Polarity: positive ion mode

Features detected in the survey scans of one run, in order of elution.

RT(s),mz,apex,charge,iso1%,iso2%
1026,546.492,3.5e1,-,-,-
1026,509.485,2.8e1,-,-,-
1026,611.536,2.5e1,-,-,-
1026,103.956,2.2e1,-,-,-
1026,707.472,1.9e1,-,-,-
1026,585.617,1.8e1,-,-,-
1026,667.579,1.7e1,-,-,-
1026,171.148,1.2e1,-,-,-
1026,603.555,5.2e1,-,-,-
1026,637.652,4.5e1,-,-,-
1026,561.515,4.4e1,-,-,-
1026,532.486,3.0e1,-,-,-
1026,639.650,2.4e1,-,-,-
1026,504.448,1.5e1,-,-,-
1026,749.494,1.0e1,-,-,-
1027,651.645,5.2e1,-,-,-
1027,633.601,4.3e1,-,-,-
1027,730.706,3.6e1,-,-,-
1027,102.126,3.4e1,-,-,-
1027,571.488,3.3e1,-,-,-
1027,454.385,1.8e1,-,-,-
1027,158.966,1.7e1,-,-,-
1027,491.431,1.5e1,-,-,-
1027,549.513,4.3e1,-,-,-
1027,659.626,3.8e1,-,-,-
1027,520.493,3.8e1,-,-,-
1027,506.465,3.6e1,-,-,-
1027,368.393,2.8e1,-,-,-
1027,518.482,2.7e1,-,-,-
1027,495.468,2.2e1,-,-,-
1027,341.270,2.1e1,-,-,-
1027,689.509,1.7e1,-,-,-
1027,112.088,1.3e1,-,-,-
1028,692.706,5.0e1,-,-,-
1028,419.317,4.0e1,-,-,-
1028,523.498,3.6e1,-,-,-
1028,670.623,3.6e1,-,-,-
1028,557.464,3.2e1,-,-,-
1028,528.555,1.9e1,-,-,-
1028,685.673,1.8e1,-,-,-
1028,534.503,4.5e1,-,-,-
1028,535.499,3.7e1,-,-,-
1028,487.360,3.5e1,-,-,-
1028,521.475,3.3e1,-,-,-
1029,551.529,4.9e1,-,-,-
1029,647.624,4.5e1,-,-,-
1029,575.531,4.5e1,-,-,-
1029,559.493,3.7e1,-,-,-
1029,533.481,3.0e1,-,-,-
1029,102.092,2.6e1,-,-,-
1029,615.552,4.9e1,-,-,-
1029,385.295,3.5e1,-,-,-
1029,570.614,2.4e1,-,-,-
1029,420.316,1.5e1,-,-,-
1030,577.543,5.1e1,-,-,-
1030,707.498,2.9e1,-,-,-
1030,497.476,2.0e1,-,-,-
1030,555.457,1.6e1,-,-,-
1030,760.760,1.5e1,-,-,-
1030,704.699,5.2e1,-,-,-
1030,357.265,4.8e1,-,-,-
1030,628.577,4.8e1,-,-,-
1030,611.632,3.6e1,-,-,-
1030,570.486,3.1e1,-,-,-
1030,683.594,3.0e1,-,-,-
1030,517.442,2.9e1,-,-,-
1030,525.521,2.5e1,-,-,-
1030,717.680,2.2e1,-,-,-
1031,637.648,4.7e1,-,-,-
1031,844.644,4.3e1,-,-,-
1031,401.290,4.0e1,-,-,-
1031,698.647,3.6e1,-,-,-
1031,327.252,2.0e1,-,-,-
1031,792.588,2.0e1,-,-,-
1031,505.449,1.9e1,-,-,-
1031,600.535,5.0e1,-,-,-
1031,419.318,4.7e1,-,-,-
1031,767.565,3.5e1,-,-,-
1031,733.514,3.2e1,-,-,-
1031,639.661,2.9e1,-,-,-
1031,1347.897,2.6e1,1,85,-
1031,420.329,2.2e1,-,-,-
1031,477.413,1.8e1,-,-,-
1031,554.440,1.4e1,-,-,-
1032,654.593,3.9e1,-,-,-
1032,532.484,3.5e1,-,-,-
1032,103.959,2.5e1,-,-,-
1032,541.539,2.0e1,-,-,-
1032,846.663,1.4e1,-,-,-
1032,399.309,4.9e1,-,-,-
1032,551.522,4.7e1,-,-,-
1032,628.570,4.5e1,-,-,-
1032,539.537,3.8e1,-,-,-
1032,601.533,3.8e1,-,-,-
1032,712.665,3.8e1,-,-,-
1032,749.520,2.8e1,-,-,-
1032,746.736,2.7e1,-,-,-
1032,410.353,1.5e1,-,-,-
1033,510.501,4.8e1,-,-,-
1033,498.496,3.4e1,-,-,-
1033,706.494,3.0e1,-,-,-
1033,668.613,2.9e1,-,-,-
1033,732.745,2.8e1,-,-,-
1033,575.415,2.6e1,-,-,-
1033,261.135,2.2e1,-,-,-
1033,775.608,1.9e1,-,-,-
1033,540.440,1.7e1,-,-,-
1034,684.639,4.5e1,-,-,-
1034,586.538,3.7e1,-,-,-
1034,699.644,3.3e1,-,-,-
1034,102.131,3.2e1,-,-,-
1034,612.531,3.0e1,-,-,-
1034,265.967,2.6e1,-,-,-
1034,158.967,2.0e1,-,-,-
1034,701.407,4.8e1,-,-,-
1034,441.302,4.6e1,-,-,-
1034,583.590,3.4e1,-,-,-
1034,415.302,2.6e1,-,-,-
1034,111.020,2.2e1,-,-,-
1034,497.483,1.9e1,-,-,-
1035,631.596,5.2e1,-,-,-
1035,443.335,5.1e1,-,-,-
1035,659.609,4.5e1,-,-,-
1035,614.556,4.2e1,-,-,-
1035,615.559,4.0e1,-,-,-
1035,598.519,3.7e1,-,-,-
1035,313.241,3.5e1,-,-,-
1035,569.590,3.5e1,-,-,-
1035,506.483,3.0e1,-,-,-
1035,438.388,2.0e1,-,-,-
1035,499.500,1.5e1,-,-,-
1035,573.505,4.0e1,-,-,-
1035,527.533,2.3e1,-,-,-
1035,511.501,2.2e1,-,-,-
1035,112.088,1.3e1,-,-,-
1036,560.511,5.3e1,-,-,-
1036,487.364,4.7e1,-,-,-
1036,587.519,4.3e1,-,-,-
1036,441.308,4.1e1,-,-,-
1036,547.501,3.9e1,-,-,-
1036,535.500,3.5e1,-,-,-
1036,684.205,3.3e1,-,-,-
1036,507.472,2.8e1,-,-,-
1036,702.685,4.2e1,-,-,-
1036,639.645,3.3e1,-,-,-
1036,518.465,2.4e1,-,-,-
1036,721.752,2.3e1,-,-,-
1036,686.197,1.9e1,-,-,-
1036,768.739,1.7e1,-,-,-
1036,699.225,1.6e1,-,-,-
1036,470.461,1.4e1,-,-,-
1036,738.688,1.3e1,-,-,-
1037,629.575,4.2e1,-,-,-
1037,401.287,3.4e1,-,-,-
1037,673.614,3.1e1,-,-,-
1037,494.469,2.7e1,-,-,-
1037,666.697,4.5e1,-,-,-
1037,553.556,4.3e1,-,-,-
1037,570.473,4.2e1,-,-,-
1037,645.620,3.6e1,-,-,-
1037,521.481,3.5e1,-,-,-
1037,556.558,3.4e1,-,-,-
1037,445.319,3.4e1,-,-,-
1037,691.668,3.4e1,-,-,-
1037,555.566,2.6e1,-,-,-
1037,597.507,2.2e1,-,-,-
1037,479.419,1.2e1,-,-,-
1038,647.623,5.2e1,-,-,-
1038,357.264,4.4e1,-,-,-
1038,698.224,2.7e1,-,-,-
1038,685.204,2.7e1,-,-,-
1038,701.665,2.2e1,-,-,-
1038,760.584,1.3e1,-,-,-
1038,217.111,4.2e1,-,-,-
1038,572.505,3.9e1,-,-,-
1038,599.533,3.6e1,-,-,-
1038,742.707,2.6e1,-,-,-
1038,527.436,1.9e1,-,-,-
1039,589.541,5.1e1,-,-,-
1039,512.511,4.1e1,-,-,-
1039,103.956,2.9e1,-,-,-
1039,558.493,2.7e1,-,-,-
1039,541.548,2.7e1,-,-,-
1039,733.728,1.7e1,-,-,-
1039,685.649,2.4e1,-,-,-
1039,466.430,2.1e1,-,-,-
1039,407.329,1.2e1,-,-,-
1040,421.328,2.3e1,-,-,-
1040,631.597,4.8e1,-,-,-
1040,399.315,4.3e1,-,-,-
1040,520.488,3.9e1,-,-,-
1040,583.583,3.9e1,-,-,-
1040,661.655,3.3e1,-,-,-
1040,547.489,3.2e1,-,-,-
1040,707.696,3.2e1,-,-,-
1040,729.708,2.1e1,-,-,-
1040,327.253,1.3e1,-,-,-
1041,656.609,5.2e1,-,-,-
1041,681.711,3.0e1,-,-,-
1041,158.963,1.9e1,-,-,-
